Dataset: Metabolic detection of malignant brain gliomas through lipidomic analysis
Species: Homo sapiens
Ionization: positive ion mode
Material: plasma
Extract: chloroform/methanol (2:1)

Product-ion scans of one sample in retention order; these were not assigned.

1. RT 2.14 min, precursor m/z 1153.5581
| m/z | rel. int. |
|---|---|
| 86.0960 | 75 |
| 104.1063 | 209 |
| 498.1512 | 117 |
| 557.1635 | 315 |
| 558.1670 | 72 |
| 571.1797 | 254 |
| 572.1827 | 54 |
| 630.1924 | 999 |
| 631.1954 | 241 |
| 1153.5565 | 469 |

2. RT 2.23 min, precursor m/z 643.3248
| m/z | rel. int. |
|---|---|
| 59.0613 | 333 |
| 257.1288 | 11 |
| 271.1441 | 48 |
| 299.1394 | 999 |
| 300.1425 | 105 |
| 498.1530 | 34 |
| 571.1794 | 38 |
| 585.2747 | 19 |

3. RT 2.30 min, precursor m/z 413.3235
| m/z | rel. int. |
|---|---|
| 59.0613 | 536 |
| 60.0647 | 14 |
| 74.0972 | 11 |
| 88.1125 | 9 |
| 96.9584 | 9 |
| 102.1284 | 9 |
| 301.1420 | 34 |
| 324.0017 | 11 |
| 353.0262 | 78 |
| 413.3248 | 999 |

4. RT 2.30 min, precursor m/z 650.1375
| m/z | rel. int. |
|---|---|
| 59.0612 | 158 |
| 184.0741 | 54 |
| 496.1314 | 183 |
| 532.1135 | 57 |
| 555.1470 | 263 |
| 556.1487 | 134 |
| 591.1249 | 180 |
| 614.1599 | 126 |
| 615.1667 | 108 |
| 650.1381 | 999 |

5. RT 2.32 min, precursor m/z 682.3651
| m/z | rel. int. |
|---|---|
| 59.0613 | 999 |
| 165.0318 | 187 |
| 315.0795 | 162 |
| 337.0238 | 58 |
| 353.1884 | 58 |
| 408.9828 | 71 |
| 410.2556 | 40 |
| 581.2489 | 75 |
| 637.3295 | 355 |
| 682.3655 | 202 |

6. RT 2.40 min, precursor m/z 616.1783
| m/z | rel. int. |
|---|---|
| 59.0612 | 82 |
| 91.9365 | 27 |
| 270.3165 | 29 |
| 497.1503 | 17 |
| 498.1516 | 269 |
| 498.2741 | 13 |
| 499.1547 | 31 |
| 557.1651 | 556 |
| 558.1655 | 142 |
| 616.1776 | 999 |

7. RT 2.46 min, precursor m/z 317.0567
| m/z | rel. int. |
|---|---|
| 169.0550 | 12 |
| 187.0658 | 10 |
| 213.0429 | 13 |
| 231.0557 | 410 |
| 232.0604 | 11 |
| 243.0561 | 49 |
| 271.0509 | 13 |
| 289.0613 | 427 |
| 290.0636 | 31 |
| 317.0561 | 999 |

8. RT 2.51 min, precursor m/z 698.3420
| m/z | rel. int. |
|---|---|
| 59.0613 | 999 |
| 99.0273 | 111 |
| 133.0865 | 85 |
| 309.2790 | 416 |
| 310.2828 | 562 |
| 311.2877 | 87 |
| 374.1914 | 70 |
| 597.2144 | 140 |
| 653.2815 | 293 |
| 698.3378 | 302 |

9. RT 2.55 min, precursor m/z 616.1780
| m/z | rel. int. |
|---|---|
| 59.0612 | 43 |
| 245.2449 | 18 |
| 498.1508 | 264 |
| 499.1546 | 33 |
| 505.8765 | 22 |
| 528.5692 | 21 |
| 557.1638 | 420 |
| 558.1708 | 112 |
| 563.0839 | 24 |
| 616.1774 | 999 |

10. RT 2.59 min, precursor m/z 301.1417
| m/z | rel. int. |
|---|---|
| 59.0612 | 59 |
| 91.9291 | 41 |
| 106.0658 | 177 |
| 112.0997 | 32 |
| 301.1423 | 999 |

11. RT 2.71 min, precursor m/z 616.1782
| m/z | rel. int. |
|---|---|
| 59.0612 | 75 |
| 162.9588 | 14 |
| 191.8611 | 15 |
| 349.1481 | 16 |
| 469.4012 | 14 |
| 498.1516 | 277 |
| 499.1564 | 73 |
| 557.1641 | 428 |
| 558.1667 | 84 |
| 616.1772 | 999 |

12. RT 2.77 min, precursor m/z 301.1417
| m/z | rel. int. |
|---|---|
| 59.0614 | 41 |
| 74.0972 | 32 |
| 98.9619 | 22 |
| 102.0921 | 26 |
| 106.0660 | 85 |
| 112.1003 | 46 |
| 149.0410 | 24 |
| 186.9132 | 25 |
| 301.1420 | 999 |

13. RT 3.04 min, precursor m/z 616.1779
| m/z | rel. int. |
|---|---|
| 59.0614 | 65 |
| 91.9366 | 61 |
| 212.1968 | 40 |
| 263.0105 | 42 |
| 269.9078 | 36 |
| 498.1498 | 263 |
| 499.1509 | 70 |
| 557.1642 | 475 |
| 558.1714 | 161 |
| 616.1766 | 999 |

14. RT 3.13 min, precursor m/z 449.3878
| m/z | rel. int. |
|---|---|
| 59.0613 | 999 |
| 81.0706 | 23 |
| 88.1128 | 20 |
| 95.0861 | 25 |
| 149.0236 | 50 |
| 150.0269 | 21 |
| 319.2997 | 30 |
| 336.3264 | 120 |
| 368.3531 | 113 |
| 404.3292 | 53 |

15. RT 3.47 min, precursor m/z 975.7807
| m/z | rel. int. |
|---|---|
| 327.2278 | 206 |
| 328.2307 | 28 |
| 407.2937 | 32 |
| 670.5434 | 142 |
| 671.5408 | 999 |
| 672.5444 | 275 |
| 975.7808 | 184 |

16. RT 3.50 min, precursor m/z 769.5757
| m/z | rel. int. |
|---|---|
| 59.0614 | 96 |
| 184.0748 | 23 |
| 329.2431 | 173 |
| 428.2791 | 15 |
| 429.2756 | 90 |
| 430.2820 | 20 |
| 463.3240 | 67 |
| 503.3151 | 21 |
| 710.0596 | 15 |
| 769.5754 | 999 |

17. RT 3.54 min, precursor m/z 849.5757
| m/z | rel. int. |
|---|---|
| 59.0613 | 43 |
| 219.1746 | 999 |
| 220.1788 | 111 |
| 350.1713 | 438 |
| 351.1757 | 47 |
| 568.3394 | 173 |
| 569.3439 | 46 |
| 677.8502 | 34 |
| 786.5013 | 99 |
| 849.5730 | 244 |

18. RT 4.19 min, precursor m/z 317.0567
| m/z | rel. int. |
|---|---|
| 59.0611 | 19 |
| 90.9774 | 42 |
| 91.9300 | 25 |
| 231.0559 | 418 |
| 231.0796 | 13 |
| 243.0560 | 22 |
| 271.0510 | 24 |
| 280.2371 | 12 |
| 289.0613 | 437 |
| 317.0564 | 999 |

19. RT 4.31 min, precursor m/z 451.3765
| m/z | rel. int. |
|---|---|
| 59.0613 | 264 |
| 60.0582 | 6 |
| 60.0646 | 19 |
| 89.0602 | 10 |
| 114.0919 | 52 |
| 353.0268 | 10 |
| 451.3767 | 999 |

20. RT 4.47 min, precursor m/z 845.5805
| m/z | rel. int. |
|---|---|
| 59.0612 | 165 |
| 184.0736 | 205 |
| 217.1592 | 147 |
| 219.1744 | 999 |
| 220.1790 | 50 |
| 260.1681 | 36 |
| 346.1776 | 77 |
| 564.3434 | 39 |
| 840.9578 | 44 |
| 845.5749 | 44 |

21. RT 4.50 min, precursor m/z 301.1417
| m/z | rel. int. |
|---|---|
| 79.9770 | 15 |
| 102.0918 | 23 |
| 106.0655 | 59 |
| 112.0999 | 18 |
| 164.9205 | 62 |
| 179.2229 | 15 |
| 183.7971 | 16 |
| 186.9123 | 23 |
| 189.8029 | 17 |
| 301.1419 | 999 |

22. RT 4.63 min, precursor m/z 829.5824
| m/z | rel. int. |
|---|---|
| 91.9299 | 56 |
| 201.9584 | 32 |
| 219.1746 | 999 |
| 220.1794 | 56 |
| 255.9054 | 35 |
| 359.0388 | 185 |
| 409.5041 | 36 |
| 426.0534 | 35 |
| 517.4817 | 40 |
| 829.5833 | 363 |

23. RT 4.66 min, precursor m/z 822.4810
| m/z | rel. int. |
|---|---|
| 86.0969 | 33 |
| 90.9774 | 25 |
| 165.9793 | 19 |
| 184.0737 | 114 |
| 309.0396 | 18 |
| 353.0276 | 358 |
| 455.8374 | 23 |
| 650.0784 | 19 |
| 716.8828 | 18 |
| 822.4824 | 999 |

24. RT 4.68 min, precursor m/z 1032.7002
| m/z | rel. int. |
|---|---|
| 127.1118 | 60 |
| 324.9399 | 45 |
| 327.2551 | 155 |
| 349.2362 | 80 |
| 493.3516 | 999 |
| 494.3571 | 395 |
| 603.7639 | 52 |
| 628.7826 | 43 |
| 629.9880 | 45 |
| 781.0804 | 48 |

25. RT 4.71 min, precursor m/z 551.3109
| m/z | rel. int. |
|---|---|
| 59.0613 | 126 |
| 67.0551 | 25 |
| 80.9487 | 999 |
| 95.0861 | 30 |
| 127.1122 | 24 |
| 205.1589 | 26 |
| 327.2539 | 27 |
| 493.3513 | 238 |
| 494.3545 | 51 |
| 551.3068 | 25 |

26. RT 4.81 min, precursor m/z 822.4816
| m/z | rel. int. |
|---|---|
| 86.0972 | 98 |
| 125.0000 | 37 |
| 152.0072 | 42 |
| 179.1071 | 31 |
| 184.0738 | 599 |
| 192.8941 | 25 |
| 219.1750 | 129 |
| 257.1497 | 32 |
| 353.0282 | 48 |
| 822.4843 | 999 |

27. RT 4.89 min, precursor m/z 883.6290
| m/z | rel. int. |
|---|---|
| 62.0495 | 52 |
| 95.9122 | 63 |
| 123.0467 | 60 |
| 165.1103 | 61 |
| 184.0740 | 356 |
| 197.2388 | 59 |
| 327.2519 | 118 |
| 413.2669 | 999 |
| 493.3500 | 651 |
| 494.3565 | 128 |

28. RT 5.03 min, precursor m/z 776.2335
| m/z | rel. int. |
|---|---|
| 73.0476 | 902 |
| 91.0581 | 999 |
| 167.0556 | 307 |
| 223.0638 | 308 |
| 225.0431 | 499 |
| 285.0100 | 746 |
| 299.0622 | 875 |
| 355.0701 | 779 |
| 359.0288 | 452 |
| 371.1017 | 699 |

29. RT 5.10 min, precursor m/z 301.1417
| m/z | rel. int. |
|---|---|
| 57.9738 | 13 |
| 97.0581 | 13 |
| 102.0918 | 22 |
| 106.0657 | 77 |
| 164.9199 | 23 |
| 186.9132 | 22 |
| 210.0259 | 14 |
| 301.1418 | 999 |

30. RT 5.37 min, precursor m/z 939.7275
| m/z | rel. int. |
|---|---|
| 127.1125 | 91 |
| 184.0734 | 42 |
| 327.2537 | 177 |
| 349.2349 | 150 |
| 449.8801 | 26 |
| 469.3670 | 121 |
| 493.3506 | 999 |
| 494.3518 | 149 |
| 552.2255 | 24 |
| 852.9921 | 27 |

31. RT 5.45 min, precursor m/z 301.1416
| m/z | rel. int. |
|---|---|
| 60.9675 | 13 |
| 74.0972 | 20 |
| 88.0762 | 13 |
| 89.0605 | 16 |
| 94.0866 | 14 |
| 106.0657 | 36 |
| 164.9200 | 27 |
| 183.0014 | 15 |
| 301.1418 | 999 |

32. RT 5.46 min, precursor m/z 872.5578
| m/z | rel. int. |
|---|---|
| 86.0971 | 171 |
| 125.0001 | 88 |
| 184.0737 | 999 |
| 185.0783 | 36 |
| 872.5591 | 143 |

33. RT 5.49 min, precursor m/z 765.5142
| m/z | rel. int. |
|---|---|
| 59.0612 | 47 |
| 86.0971 | 426 |
| 91.9286 | 77 |
| 146.9820 | 342 |
| 184.0735 | 71 |
| 514.4612 | 751 |
| 515.4665 | 179 |
| 638.4517 | 328 |
| 697.5269 | 999 |
| 698.5322 | 286 |

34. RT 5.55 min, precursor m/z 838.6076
| m/z | rel. int. |
|---|---|
| 60.0817 | 34 |
| 86.0972 | 136 |
| 125.0000 | 82 |
| 184.0737 | 999 |
| 185.0765 | 21 |
| 398.1681 | 10 |
| 780.5547 | 175 |
| 781.5525 | 50 |

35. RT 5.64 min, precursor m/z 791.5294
| m/z | rel. int. |
|---|---|
| 71.0737 | 37 |
| 81.0705 | 20 |
| 86.0972 | 334 |
| 146.9820 | 303 |
| 184.0737 | 236 |
| 540.4763 | 677 |
| 541.4772 | 158 |
| 664.4673 | 225 |
| 723.5422 | 999 |
| 724.5430 | 212 |

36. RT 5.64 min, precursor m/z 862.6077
| m/z | rel. int. |
|---|---|
| 60.0816 | 33 |
| 86.0972 | 219 |
| 91.9296 | 19 |
| 104.1075 | 11 |
| 125.0002 | 96 |
| 184.0737 | 999 |
| 185.0774 | 21 |
| 723.5364 | 11 |
| 804.5545 | 198 |
| 805.5565 | 49 |

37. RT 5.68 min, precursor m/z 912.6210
| m/z | rel. int. |
|---|---|
| 86.0972 | 241 |
| 105.8716 | 45 |
| 125.0005 | 59 |
| 139.8232 | 46 |
| 184.0737 | 999 |
| 540.4764 | 78 |
| 643.0980 | 52 |
| 854.5645 | 214 |
| 855.5734 | 70 |

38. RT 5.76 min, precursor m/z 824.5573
| m/z | rel. int. |
|---|---|
| 60.0816 | 33 |
| 86.0971 | 172 |
| 91.9359 | 11 |
| 104.1075 | 16 |
| 125.0001 | 86 |
| 184.0736 | 999 |
| 185.0774 | 34 |
| 756.5474 | 13 |
| 788.5732 | 18 |
| 824.5579 | 100 |

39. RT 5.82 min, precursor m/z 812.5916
| m/z | rel. int. |
|---|---|
| 60.0817 | 17 |
| 86.0971 | 147 |
| 125.0002 | 82 |
| 184.0737 | 999 |
| 185.0778 | 15 |
| 754.5387 | 168 |
| 755.5413 | 55 |

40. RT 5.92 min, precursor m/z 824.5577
| m/z | rel. int. |
|---|---|
| 60.0817 | 31 |
| 71.0734 | 13 |
| 86.0972 | 165 |
| 104.1074 | 13 |
| 125.0002 | 101 |
| 184.0737 | 999 |
| 185.0775 | 31 |
| 824.5583 | 141 |

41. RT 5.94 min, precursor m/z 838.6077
| m/z | rel. int. |
|---|---|
| 60.0816 | 35 |
| 71.0737 | 13 |
| 86.0971 | 170 |
| 104.1077 | 14 |
| 125.0002 | 85 |
| 184.0736 | 999 |
| 185.0769 | 27 |
| 780.5542 | 171 |
| 781.5583 | 54 |

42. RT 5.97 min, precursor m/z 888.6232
| m/z | rel. int. |
|---|---|
| 86.0972 | 183 |
| 125.0002 | 82 |
| 146.9821 | 20 |
| 184.0736 | 999 |
| 185.0768 | 25 |
| 752.5148 | 22 |
| 830.5709 | 195 |
| 831.5733 | 68 |

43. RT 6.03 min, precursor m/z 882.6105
| m/z | rel. int. |
|---|---|
| 81.0709 | 12 |
| 86.0971 | 142 |
| 95.0861 | 13 |
| 104.1077 | 11 |
| 125.0002 | 90 |
| 184.0737 | 999 |
| 185.0775 | 19 |
| 576.5056 | 37 |
| 824.5592 | 182 |
| 825.5602 | 56 |

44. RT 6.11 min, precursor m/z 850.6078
| m/z | rel. int. |
|---|---|
| 60.0817 | 30 |
| 73.0476 | 23 |
| 86.0971 | 177 |
| 91.0580 | 24 |
| 125.0002 | 83 |
| 184.0737 | 999 |
| 185.0774 | 29 |
| 355.0708 | 23 |
| 792.5547 | 135 |
| 793.5566 | 57 |

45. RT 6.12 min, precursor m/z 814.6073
| m/z | rel. int. |
|---|---|
| 60.0817 | 34 |
| 86.0971 | 197 |
| 125.0002 | 83 |
| 146.9820 | 38 |
| 184.0735 | 999 |
| 185.0770 | 27 |
| 631.4713 | 17 |
| 755.4626 | 15 |
| 756.5548 | 156 |
| 757.5574 | 47 |

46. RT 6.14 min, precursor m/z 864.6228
| m/z | rel. int. |
|---|---|
| 60.0817 | 34 |
| 86.0971 | 189 |
| 104.1075 | 14 |
| 125.0002 | 95 |
| 184.0736 | 999 |
| 185.0771 | 29 |
| 806.5704 | 184 |
| 807.5737 | 61 |

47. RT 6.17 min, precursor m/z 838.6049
| m/z | rel. int. |
|---|---|
| 60.0816 | 27 |
| 71.0738 | 11 |
| 86.0971 | 157 |
| 104.1074 | 14 |
| 125.0001 | 95 |
| 146.9820 | 24 |
| 184.0736 | 999 |
| 185.0766 | 35 |
| 780.5542 | 158 |
| 781.5594 | 57 |

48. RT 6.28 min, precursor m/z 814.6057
| m/z | rel. int. |
|---|---|
| 60.0817 | 24 |
| 71.0736 | 11 |
| 86.0971 | 161 |
| 98.9847 | 10 |
| 104.1074 | 16 |
| 125.0002 | 83 |
| 184.0736 | 999 |
| 185.0773 | 31 |
| 756.5543 | 212 |
| 757.5573 | 49 |

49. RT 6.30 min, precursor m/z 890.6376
| m/z | rel. int. |
|---|---|
| 86.0971 | 191 |
| 87.1005 | 11 |
| 104.1076 | 12 |
| 125.0001 | 87 |
| 184.0737 | 999 |
| 185.0766 | 40 |
| 222.9173 | 11 |
| 433.1115 | 11 |
| 832.5878 | 213 |
| 833.5914 | 82 |

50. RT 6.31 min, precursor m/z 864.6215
| m/z | rel. int. |
|---|---|
| 60.0817 | 23 |
| 71.0737 | 11 |
| 86.0972 | 157 |
| 104.1076 | 11 |
| 125.0002 | 79 |
| 184.0737 | 999 |
| 185.0775 | 28 |
| 806.5705 | 203 |
| 807.5734 | 67 |

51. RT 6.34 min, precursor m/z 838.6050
| m/z | rel. int. |
|---|---|
| 60.0817 | 29 |
| 86.0972 | 170 |
| 104.1074 | 14 |
| 125.0002 | 80 |
| 184.0736 | 999 |
| 185.0778 | 30 |
| 780.5546 | 162 |
| 781.5592 | 46 |

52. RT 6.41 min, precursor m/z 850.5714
| m/z | rel. int. |
|---|---|
| 60.0817 | 20 |
| 71.0740 | 10 |
| 86.0972 | 169 |
| 91.9361 | 11 |
| 125.0001 | 97 |
| 146.9817 | 10 |
| 184.0737 | 999 |
| 185.0776 | 41 |
| 850.5743 | 125 |

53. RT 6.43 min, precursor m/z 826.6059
| m/z | rel. int. |
|---|---|
| 60.0817 | 30 |
| 86.0972 | 155 |
| 104.1075 | 12 |
| 125.0001 | 78 |
| 184.0737 | 999 |
| 185.0770 | 27 |
| 768.5548 | 183 |
| 769.5582 | 60 |

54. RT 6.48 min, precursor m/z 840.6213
| m/z | rel. int. |
|---|---|
| 60.0817 | 32 |
| 86.0971 | 161 |
| 104.1072 | 12 |
| 125.0002 | 89 |
| 184.0736 | 999 |
| 185.0772 | 29 |
| 782.5701 | 167 |
| 783.5732 | 56 |

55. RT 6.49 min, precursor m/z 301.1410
| m/z | rel. int. |
|---|---|
| 59.0611 | 32 |
| 102.0923 | 41 |
| 106.0659 | 95 |
| 164.9194 | 27 |
| 216.7558 | 25 |
| 218.1172 | 26 |
| 301.1422 | 999 |

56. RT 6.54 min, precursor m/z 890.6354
| m/z | rel. int. |
|---|---|
| 86.0972 | 159 |
| 125.0003 | 95 |
| 146.9818 | 25 |
| 184.0736 | 999 |
| 185.0770 | 24 |
| 613.5181 | 34 |
| 832.5858 | 177 |
| 833.5874 | 83 |

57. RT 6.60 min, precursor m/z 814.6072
| m/z | rel. int. |
|---|---|
| 60.0816 | 33 |
| 86.0971 | 164 |
| 104.1078 | 11 |
| 125.0001 | 82 |
| 184.0735 | 999 |
| 185.0772 | 26 |
| 756.5539 | 180 |
| 757.5580 | 51 |

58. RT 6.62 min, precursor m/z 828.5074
| m/z | rel. int. |
|---|---|
| 60.0816 | 29 |
| 71.0736 | 24 |
| 86.0972 | 215 |
| 104.1074 | 16 |
| 125.0003 | 97 |
| 146.9820 | 37 |
| 184.0737 | 999 |
| 185.0774 | 37 |
| 645.4875 | 18 |
| 769.4796 | 18 |

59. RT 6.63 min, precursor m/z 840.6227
| m/z | rel. int. |
|---|---|
| 60.0817 | 33 |
| 71.0736 | 14 |
| 86.0971 | 170 |
| 104.1076 | 11 |
| 125.0002 | 94 |
| 184.0736 | 999 |
| 185.0773 | 28 |
| 782.5697 | 169 |
| 783.5726 | 46 |

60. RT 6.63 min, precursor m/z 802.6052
| m/z | rel. int. |
|---|---|
| 60.0816 | 28 |
| 86.0971 | 152 |
| 104.1078 | 12 |
| 125.0002 | 73 |
| 184.0736 | 999 |
| 185.0773 | 28 |
| 219.1747 | 13 |
| 744.5548 | 178 |
| 745.5580 | 57 |
